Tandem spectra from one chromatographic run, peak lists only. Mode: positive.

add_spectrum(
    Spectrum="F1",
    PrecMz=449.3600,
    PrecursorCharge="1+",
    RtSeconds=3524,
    Mz=np.array([291.188, 290.148, 431.427, 141.065, 142.085, 289.128, 309.139, 99.065, 308.168, 100.112, 143.125, 86.120, 413.346, 449.364, 148.940, 307.254, 377.424, 150.074, 433.158]),
    height=np.array([100, 98, 79, 67, 54, 46, 27, 23, 23, 16, 15, 15, 12, 11, 11, 7, 6, 5, 5])
)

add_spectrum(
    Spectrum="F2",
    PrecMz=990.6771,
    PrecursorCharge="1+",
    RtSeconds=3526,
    Mz=np.array([471.206, 583.333, 527.269, 219.177, 563.234, 639.395, 695.459, 731.425, 323.152, 619.309, 637.275, 205.124, 675.368]),
    height=np.array([100, 56, 49, 37, 23, 19, 17, 10, 9, 7, 6, 6, 6])
)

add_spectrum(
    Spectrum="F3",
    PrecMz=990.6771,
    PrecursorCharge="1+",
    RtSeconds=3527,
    Mz=np.array([637.169, 693.261, 749.247, 471.237, 583.368, 527.286, 692.183, 805.417, 563.249, 731.446, 695.529]),
    height=np.array([100, 70, 38, 31, 22, 16, 9, 7, 6, 5, 5])
)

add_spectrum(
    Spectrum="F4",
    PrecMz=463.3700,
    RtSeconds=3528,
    Mz=np.array([445.457, 351.276, 305.257, 427.479, 446.326, 290.167, 141.155, 291.162, 304.275, 309.240, 142.126, 435.430, 308.195, 99.076, 155.082, 391.446, 295.157, 333.201, 85.106, 323.208, 409.419, 407.408, 322.208, 156.136, 289.277]),
    height=np.array([100, 24, 15, 11, 11, 11, 11, 11, 8, 8, 8, 8, 8, 7, 7, 7, 7, 7, 7, 6, 5, 5, 5, 4, 4])
)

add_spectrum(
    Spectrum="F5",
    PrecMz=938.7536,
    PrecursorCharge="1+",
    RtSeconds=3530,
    Mz=np.array([921.703, 720.535, 920.736, 882.652, 922.758, 656.504, 481.436, 317.123, 763.655, 906.731, 721.629, 844.810, 749.649, 497.316, 483.508, 903.707, 524.551, 826.520, 731.464, 561.559, 522.584, 285.148, 772.957, 395.959, 820.534, 472.089, 313.245, 466.537, 706.701, 580.629, 507.734, 585.370, 678.771, 778.924, 505.405, 677.945]),
    height=np.array([100, 99, 89, 71, 37, 36, 27, 25, 22, 21, 21, 18, 18, 17, 17, 16, 16, 15, 14, 13, 13, 13, 12, 12, 12, 12, 12, 11, 11, 11, 11, 11, 11, 10, 10, 10])
)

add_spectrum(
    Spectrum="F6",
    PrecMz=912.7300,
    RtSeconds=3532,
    Mz=np.array([894.834, 706.091, 652.698, 595.671, 283.244, 813.220, 794.620, 693.727, 853.630, 857.407, 707.754, 616.693, 770.761, 856.438, 284.237, 741.627, 542.802, 267.192, 715.984, 528.716, 206.069, 475.172, 551.861, 651.741, 434.188, 423.452, 848.574, 876.715, 635.492, 363.353, 385.212, 628.636, 614.408, 467.184, 311.276, 850.048]),
    height=np.array([100, 87, 48, 37, 32, 29, 26, 23, 23, 20, 18, 17, 16, 15, 15, 14, 14, 13, 13, 13, 13, 12, 11, 11, 11, 11, 10, 10, 10, 10, 10, 10, 9, 9, 9, 9])
)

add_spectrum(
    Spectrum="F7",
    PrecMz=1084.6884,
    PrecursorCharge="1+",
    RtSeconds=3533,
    Mz=np.array([1067.620, 1011.686, 1028.647, 955.754, 982.904, 1066.524, 771.846, 891.035, 566.888, 877.792, 347.339, 714.974, 1052.713, 580.232, 803.335, 399.217, 929.474, 911.175, 488.457, 898.957, 969.611, 480.343, 1037.218, 843.688, 689.517, 371.193, 322.196, 635.606, 870.307]),
    height=np.array([100, 79, 26, 11, 11, 10, 9, 9, 8, 7, 6, 6, 6, 6, 5, 5, 5, 5, 5, 4, 4, 4, 4, 4, 4, 4, 4, 4, 4])
)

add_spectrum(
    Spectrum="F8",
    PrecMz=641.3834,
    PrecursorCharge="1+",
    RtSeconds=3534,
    Mz=np.array([624.514, 623.760, 267.237, 195.054, 339.980, 622.726, 564.653, 585.323, 578.591, 480.557, 536.481, 452.449, 438.463, 283.328]),
    height=np.array([100, 74, 48, 26, 25, 12, 9, 9, 8, 7, 6, 5, 4, 4])
)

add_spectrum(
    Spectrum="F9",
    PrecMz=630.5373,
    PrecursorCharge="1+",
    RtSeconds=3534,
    Mz=np.array([264.271, 454.979, 370.883, 95.087, 282.282, 109.102, 93.071, 252.271, 121.103, 453.982, 174.975, 459.172, 158.980, 123.118, 135.119, 149.134, 107.087, 495.235, 398.343, 136.122, 297.331, 219.992, 145.094, 131.903, 122.104, 193.944, 99.879]),
    height=np.array([100, 33, 24, 21, 17, 16, 16, 15, 13, 12, 12, 9, 9, 9, 8, 7, 7, 6, 6, 5, 5, 5, 5, 5, 4, 4, 4])
)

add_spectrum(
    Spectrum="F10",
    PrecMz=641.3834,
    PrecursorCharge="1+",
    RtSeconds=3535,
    Mz=np.array([624.154, 267.252, 195.011, 340.063, 622.817, 564.592, 585.323]),
    height=np.array([100, 30, 15, 12, 7, 7, 6])
)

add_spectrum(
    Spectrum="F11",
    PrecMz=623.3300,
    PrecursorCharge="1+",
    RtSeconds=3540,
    Mz=np.array([417.174, 361.129, 567.312, 566.282, 511.244, 434.184]),
    height=np.array([100, 16, 15, 6, 5, 4])
)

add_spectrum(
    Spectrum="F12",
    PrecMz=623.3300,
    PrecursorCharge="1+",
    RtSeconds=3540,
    Mz=np.array([417.201, 361.117, 567.321, 566.374, 511.252, 434.177]),
    height=np.array([100, 15, 13, 5, 4, 4])
)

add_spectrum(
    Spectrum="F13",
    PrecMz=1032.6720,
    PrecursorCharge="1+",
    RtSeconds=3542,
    Mz=np.array([1014.933, 976.475, 498.466, 1022.361, 582.012, 749.033, 553.432, 448.110, 961.037, 634.395, 1000.776, 968.613, 996.731, 952.956, 962.858, 841.767, 773.901, 1003.796, 890.816, 745.587, 612.470, 879.018, 324.273, 481.232, 508.269, 779.894, 979.842, 808.974, 693.464, 577.545, 793.411, 544.815, 989.245, 961.931, 844.229, 323.252]),
    height=np.array([100, 57, 56, 38, 35, 33, 32, 30, 28, 28, 25, 25, 24, 23, 23, 21, 21, 21, 21, 19, 18, 17, 17, 17, 17, 17, 17, 16, 16, 15, 15, 15, 14, 14, 12, 11])
)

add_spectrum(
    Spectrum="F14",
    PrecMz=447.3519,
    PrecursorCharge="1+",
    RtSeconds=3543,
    Mz=np.array([289.087, 141.107, 307.126, 85.093, 148.939]),
    height=np.array([100, 61, 26, 21, 9])
)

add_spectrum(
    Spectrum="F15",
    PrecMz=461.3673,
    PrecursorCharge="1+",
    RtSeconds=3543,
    Mz=np.array([289.114, 303.081, 141.184, 155.077, 307.166, 321.189, 85.106, 83.098, 149.066, 405.296, 113.097, 288.092]),
    height=np.array([100, 78, 62, 50, 45, 38, 36, 8, 8, 7, 6, 5])
)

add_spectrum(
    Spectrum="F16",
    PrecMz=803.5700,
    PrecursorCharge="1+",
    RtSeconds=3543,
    Mz=np.array([219.177, 220.180, 221.184, 184.075, 557.138]),
    height=np.array([100, 72, 20, 11, 4])
)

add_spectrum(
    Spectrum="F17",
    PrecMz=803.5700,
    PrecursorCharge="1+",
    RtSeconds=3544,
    Mz=np.array([219.128, 220.128, 786.561, 785.849, 221.105, 730.462, 203.118]),
    height=np.array([100, 80, 44, 18, 18, 15, 7])
)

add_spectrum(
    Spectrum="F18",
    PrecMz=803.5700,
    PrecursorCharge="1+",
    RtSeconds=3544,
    Mz=np.array([219.144, 220.140, 786.622, 221.153, 730.488, 785.846, 784.848, 203.110, 204.137, 729.553]),
    height=np.array([100, 75, 45, 18, 17, 15, 6, 6, 5, 4])
)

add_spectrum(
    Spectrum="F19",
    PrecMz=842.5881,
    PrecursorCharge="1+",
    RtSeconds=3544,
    Mz=np.array([787.535, 824.794, 782.601, 825.796, 807.825, 184.143, 786.711, 824.069, 731.494, 807.037, 740.626, 701.690, 579.360, 730.448, 783.797, 833.180, 570.897, 662.531, 425.317, 723.729, 757.462, 657.668, 331.339, 682.468, 601.580, 527.500, 808.881, 560.540, 598.568, 376.291, 578.503, 653.787, 563.257, 739.425, 373.350, 784.657]),
    height=np.array([100, 59, 49, 31, 27, 26, 26, 19, 18, 18, 15, 11, 9, 9, 9, 9, 8, 8, 7, 6, 6, 6, 6, 6, 5, 5, 5, 5, 5, 5, 5, 5, 4, 4, 4, 4])
)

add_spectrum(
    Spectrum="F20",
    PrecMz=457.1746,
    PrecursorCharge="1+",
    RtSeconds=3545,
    Mz=np.array([457.174, 401.111, 345.048]),
    height=np.array([100, 99, 33])
)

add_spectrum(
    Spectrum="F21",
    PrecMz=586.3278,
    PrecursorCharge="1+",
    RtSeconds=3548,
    Mz=np.array([488.203, 530.363, 568.598, 569.576, 474.244, 269.275, 550.575, 309.220, 301.284, 270.253, 551.592, 567.714, 418.274, 541.554, 287.275, 514.538, 305.334, 203.234, 489.131, 554.560, 523.551]),
    height=np.array([100, 50, 45, 24, 22, 12, 11, 11, 9, 9, 9, 8, 7, 7, 6, 6, 6, 6, 6, 5, 4])
)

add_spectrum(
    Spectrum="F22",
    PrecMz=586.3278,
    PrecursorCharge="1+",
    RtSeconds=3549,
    Mz=np.array([488.223, 530.376, 568.625, 569.573, 474.341, 302.339, 269.305, 567.656, 309.347, 514.531, 301.350, 489.256, 305.322, 310.303, 270.241, 541.583, 324.891, 551.560, 288.159, 264.283, 513.652, 523.485, 425.512, 169.138, 544.456, 328.402, 282.212]),
    height=np.array([100, 64, 48, 36, 29, 16, 16, 14, 14, 10, 10, 9, 9, 9, 9, 7, 6, 5, 5, 5, 5, 4, 4, 4, 4, 4, 4])
)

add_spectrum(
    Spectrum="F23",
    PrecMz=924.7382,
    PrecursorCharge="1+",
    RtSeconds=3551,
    Mz=np.array([706.566, 906.693, 488.257, 707.363, 791.858, 839.396, 638.555, 489.428, 631.615, 700.618, 868.609, 748.858]),
    height=np.array([100, 23, 15, 11, 6, 5, 5, 5, 5, 5, 5, 4])
)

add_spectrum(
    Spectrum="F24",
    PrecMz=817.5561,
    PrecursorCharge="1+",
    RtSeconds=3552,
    Mz=np.array([219.176, 184.075, 163.114, 326.328, 185.079, 327.330, 325.322, 598.381, 179.108, 336.195]),
    height=np.array([100, 90, 16, 15, 12, 8, 8, 7, 5, 5])
)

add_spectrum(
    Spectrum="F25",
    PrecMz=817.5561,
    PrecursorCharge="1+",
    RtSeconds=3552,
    Mz=np.array([688.321, 219.100, 632.318, 526.337, 744.464, 761.485, 772.677, 470.253, 582.217, 576.296, 800.522, 772.016, 743.742, 799.749, 183.948, 760.360, 598.399, 554.331, 789.511]),
    height=np.array([100, 49, 40, 30, 27, 23, 21, 17, 12, 11, 8, 7, 6, 6, 6, 6, 5, 5, 4])
)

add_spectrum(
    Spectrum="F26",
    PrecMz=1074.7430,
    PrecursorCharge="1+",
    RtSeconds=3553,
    Mz=np.array([1056.812, 498.339, 283.188, 952.912, 408.375, 813.609, 897.617, 915.453, 868.535, 468.493, 1056.064, 707.399, 595.420, 760.694, 1058.293, 784.352, 706.561, 713.366, 677.546, 305.956, 733.340, 970.391, 1047.198, 228.221, 581.189, 579.117, 824.652, 1040.269, 585.395, 649.802, 1014.952, 978.014, 998.075, 474.875, 1042.830, 989.498]),
    height=np.array([100, 71, 71, 48, 43, 43, 43, 41, 40, 38, 34, 34, 33, 33, 32, 32, 30, 29, 29, 27, 25, 24, 22, 22, 21, 19, 18, 18, 18, 17, 17, 16, 15, 15, 14, 12])
)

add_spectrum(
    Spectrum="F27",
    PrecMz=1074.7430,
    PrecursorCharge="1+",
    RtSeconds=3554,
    Mz=np.array([1056.838, 498.338, 1057.660, 1042.741, 775.034, 1030.820, 380.425, 706.562, 1003.220, 688.584, 900.792, 1014.882, 1019.537, 1041.255, 675.435, 817.725, 803.759, 912.854, 797.612, 693.348, 841.538, 677.355, 857.363, 825.731, 1021.286, 553.420, 947.821, 1044.047, 586.312, 780.265, 809.103, 1018.558, 462.734, 624.506, 959.752, 559.319]),
    height=np.array([100, 62, 49, 42, 40, 33, 32, 24, 22, 21, 21, 20, 20, 20, 20, 19, 19, 19, 19, 17, 17, 16, 16, 15, 14, 14, 14, 14, 14, 14, 13, 13, 11, 10, 10, 10])
)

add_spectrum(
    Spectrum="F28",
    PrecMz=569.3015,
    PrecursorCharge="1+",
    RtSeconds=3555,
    Mz=np.array([457.175, 513.238, 401.111]),
    height=np.array([100, 19, 16])
)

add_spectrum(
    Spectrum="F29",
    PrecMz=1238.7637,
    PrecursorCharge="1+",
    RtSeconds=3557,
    Mz=np.array([1220.800, 852.449, 1203.794, 959.806, 830.146, 1211.122, 772.484, 559.422, 826.627, 927.798, 873.682, 854.274, 878.446, 605.763, 777.691, 998.211, 424.419, 617.438, 635.475, 1067.670, 677.295, 1206.644, 732.580, 817.517, 674.046, 465.281, 649.683, 828.236, 897.325, 1036.139, 902.757, 1064.926, 868.707, 947.340, 1091.656, 1207.376]),
    height=np.array([100, 50, 32, 32, 23, 21, 20, 20, 19, 16, 16, 16, 15, 14, 14, 13, 12, 12, 12, 12, 11, 11, 10, 10, 10, 9, 9, 9, 8, 8, 8, 8, 8, 8, 7, 7])
)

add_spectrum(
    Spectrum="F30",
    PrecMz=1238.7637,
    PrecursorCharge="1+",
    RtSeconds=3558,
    Mz=np.array([1220.754, 852.709, 1083.212, 878.741, 728.604, 810.705, 604.521, 1189.327, 1153.733, 996.641, 611.602, 826.619, 653.544, 1097.691, 1008.657, 1147.082, 991.771, 1000.933, 1219.750, 924.019, 1179.424, 1137.858, 506.376, 1204.243, 1084.957, 255.002, 1222.485, 1063.901, 1207.909, 813.876, 1166.003, 419.181, 600.457, 853.763, 373.051, 1181.742]),
    height=np.array([100, 39, 39, 32, 30, 29, 28, 27, 25, 25, 24, 23, 23, 23, 23, 21, 20, 19, 19, 19, 18, 17, 17, 16, 15, 15, 15, 15, 15, 14, 14, 12, 11, 10, 10, 9])
)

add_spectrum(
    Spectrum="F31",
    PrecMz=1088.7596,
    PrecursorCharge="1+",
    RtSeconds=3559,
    Mz=np.array([1070.971, 697.232, 809.374, 1053.723, 629.519, 817.835, 1052.967, 896.046, 633.435, 1028.918, 1033.304, 1028.286, 341.120, 1071.575, 699.928, 1029.784, 1042.168, 970.483, 505.401, 855.072, 639.377, 657.363, 903.656, 913.796, 271.228, 538.460, 801.893, 902.654, 244.186, 634.396, 778.592, 681.551, 445.115, 499.331, 804.814, 663.472]),
    height=np.array([100, 93, 89, 76, 72, 60, 59, 59, 58, 58, 54, 52, 45, 41, 39, 39, 35, 34, 33, 33, 33, 32, 30, 30, 30, 28, 28, 27, 27, 25, 24, 24, 24, 22, 21, 21])
)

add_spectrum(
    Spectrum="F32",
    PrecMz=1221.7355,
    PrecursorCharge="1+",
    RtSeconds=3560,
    Mz=np.array([499.245, 555.308, 611.370, 443.182]),
    height=np.array([100, 54, 10, 7])
)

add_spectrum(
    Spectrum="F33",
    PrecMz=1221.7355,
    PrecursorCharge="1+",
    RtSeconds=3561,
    Mz=np.array([611.355, 499.284, 555.318, 612.072]),
    height=np.array([100, 32, 29, 5])
)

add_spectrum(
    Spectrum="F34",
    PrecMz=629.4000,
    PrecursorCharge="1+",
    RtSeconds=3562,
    Mz=np.array([612.594, 611.600, 341.375, 377.076, 342.257, 573.296, 594.675, 343.368, 390.384, 404.418, 461.472, 348.431, 345.341, 610.675, 418.416, 593.739, 595.676, 433.315, 475.396, 500.556, 503.600, 447.407, 269.286, 340.653, 458.454, 289.248, 555.590, 517.481, 570.182, 559.554, 601.695, 489.366, 330.707, 583.662, 395.488, 317.313]),
    height=np.array([100, 84, 49, 34, 30, 29, 23, 22, 22, 20, 19, 17, 15, 15, 11, 10, 9, 8, 7, 7, 7, 7, 7, 6, 6, 6, 6, 6, 5, 5, 5, 5, 5, 5, 5, 5])
)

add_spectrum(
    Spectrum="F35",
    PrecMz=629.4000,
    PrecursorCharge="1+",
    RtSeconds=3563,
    Mz=np.array([612.577, 611.573, 341.398, 377.229, 342.419, 390.443, 573.251, 594.561, 610.660, 345.320, 404.431, 343.421, 348.394, 461.505, 475.540, 593.636, 571.362, 570.430, 339.319, 395.342, 376.363, 433.402, 347.705, 545.353, 598.893, 613.376, 566.623, 375.391, 500.381, 435.407, 266.238, 447.433, 193.184, 519.497, 575.537, 321.328]),
    height=np.array([100, 71, 53, 42, 32, 21, 17, 17, 17, 13, 12, 12, 11, 10, 9, 9, 9, 8, 7, 7, 7, 7, 6, 6, 6, 6, 5, 5, 5, 5, 5, 5, 5, 4, 4, 4])
)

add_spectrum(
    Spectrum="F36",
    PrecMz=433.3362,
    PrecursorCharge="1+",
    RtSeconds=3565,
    Mz=np.array([289.127, 275.104, 415.450, 141.130, 127.090, 148.972, 293.200, 377.090, 307.218, 99.084, 349.341, 321.216, 348.417, 205.121, 416.459, 397.486, 207.125, 168.201, 345.161, 223.157, 323.011, 414.440, 405.413, 343.314]),
    height=np.array([100, 93, 74, 62, 51, 28, 28, 24, 21, 17, 13, 12, 11, 10, 10, 8, 8, 7, 6, 6, 5, 5, 4, 4])
)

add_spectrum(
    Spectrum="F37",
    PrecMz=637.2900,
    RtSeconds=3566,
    Mz=np.array([581.271, 449.148, 525.186, 369.141, 371.100, 393.094]),
    height=np.array([100, 52, 9, 8, 7, 6])
)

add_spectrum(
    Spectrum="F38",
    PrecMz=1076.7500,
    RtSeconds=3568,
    Mz=np.array([1058.754, 499.132, 858.823, 760.349, 1059.600, 660.500, 500.265, 465.487, 300.348, 775.967, 1040.689, 421.413, 600.697, 579.432, 937.714, 418.277, 1017.801, 1020.610, 932.709, 1018.927, 1011.385, 1014.882, 493.387, 466.503, 821.699, 833.867, 1016.396, 714.543, 1030.821, 799.628, 494.341, 939.579, 835.864, 719.611, 514.264, 495.315]),
    height=np.array([100, 72, 60, 31, 31, 30, 25, 23, 23, 22, 21, 19, 18, 18, 18, 18, 17, 17, 16, 16, 14, 14, 13, 13, 12, 12, 12, 12, 12, 11, 11, 10, 10, 10, 9, 9])
)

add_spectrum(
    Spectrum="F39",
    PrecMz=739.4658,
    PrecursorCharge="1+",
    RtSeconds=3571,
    Mz=np.array([612.467, 721.692, 722.560, 598.556, 379.288, 611.497, 683.500, 458.352, 378.329, 265.282, 603.645, 362.450, 184.090, 613.451, 311.381, 679.563, 211.068, 704.769, 466.434, 419.422, 539.398, 585.342, 475.395, 597.752, 323.402, 599.452, 604.528, 483.435, 365.291, 361.317, 376.247, 571.425, 607.606, 707.678, 681.739, 703.585]),
    height=np.array([100, 100, 97, 93, 41, 38, 34, 34, 33, 19, 18, 16, 14, 14, 14, 14, 12, 11, 11, 10, 10, 9, 9, 9, 9, 9, 9, 8, 8, 8, 8, 7, 7, 7, 7, 7])
)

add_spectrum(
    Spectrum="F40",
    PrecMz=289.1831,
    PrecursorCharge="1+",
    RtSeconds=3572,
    Mz=np.array([135.119, 149.133, 163.150, 107.086, 95.087, 177.167, 185.057, 225.943, 172.803, 146.826, 270.743, 267.915, 97.898]),
    height=np.array([100, 82, 65, 59, 54, 50, 41, 39, 38, 38, 38, 37, 33])
)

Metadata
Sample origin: Mus musculus
Instrument: LTQ Orbitrap Velos
Preparation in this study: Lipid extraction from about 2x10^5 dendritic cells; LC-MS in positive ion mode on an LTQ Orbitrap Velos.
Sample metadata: time: 4 h; treatment: West Nile virus wild type (WNV-NY); method: lipidomics, positive mode, LTQ Orbitrap Velos; material: dendritic cells
Title: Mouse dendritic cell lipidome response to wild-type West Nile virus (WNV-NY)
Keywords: omics, proteomics, West Nile virus
